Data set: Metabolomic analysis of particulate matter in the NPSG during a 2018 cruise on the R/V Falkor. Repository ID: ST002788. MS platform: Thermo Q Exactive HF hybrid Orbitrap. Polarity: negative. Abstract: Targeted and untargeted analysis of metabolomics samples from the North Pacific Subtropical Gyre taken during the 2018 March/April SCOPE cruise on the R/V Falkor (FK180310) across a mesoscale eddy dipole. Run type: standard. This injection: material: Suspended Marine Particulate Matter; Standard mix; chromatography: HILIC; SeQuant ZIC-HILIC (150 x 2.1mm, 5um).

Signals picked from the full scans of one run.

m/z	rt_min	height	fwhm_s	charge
100.039	6.09	1.3e5	30	-
135.067	6.09	1.3e5	5	-
60.869	6.11	4.8e5	4	-
128.034	6.11	1.1e5	7	-
227.129	6.11	9.7e4	29	-
102.055	6.11	8.7e4	8	-
273.098	6.12	1.4e5	18	-
338.909	6.12	1.3e5	8	-
335.172	6.14	1.4e5	10	-
142.962	6.14	1.3e5	34	-
271.119	6.14	1.2e5	22	-
241.108	6.14	1.2e5	7	-
227.201	6.14	1.1e5	16	-
227.346	6.15	1.9e5	70	-
60.869	6.17	4.3e5	4	-
107.043	6.17	3.9e5	25	-
162.066	6.17	2.3e5	22	-
81.045	6.18	4.0e5	18	-
80.964	6.18	3.0e5	29	-
164.082	6.18	1.1e5	9	-
162.959	6.18	8.1e4	4	-
61.017	6.20	5.0e5	9	-
257.103	6.20	1.4e5	14	-
243.087	6.20	9.9e4	8	-
60.974	6.21	1.5e5	13	-
347.172	6.21	1.5e5	28	-
275.150	6.21	1.1e5	7	-
148.961	6.21	9.1e4	6	-
60.974	6.23	1.4e5	12	-
96.984	6.23	1.1e5	14	-
239.140	6.24	1.4e5	18	-
133.040	6.24	1.2e5	9	-
61.002	6.26	5.3e5	6	-
89.023	6.27	5.1e5	25	-
130.086	6.27	4.0e5	19	-
75.008	6.27	1.5e5	19	-
137.035	6.29	1.2e5	28	-
165.077	6.29	8.3e4	5	-
215.074	6.30	1.3e5	7	-
84.008	6.32	1.4e5	35	-
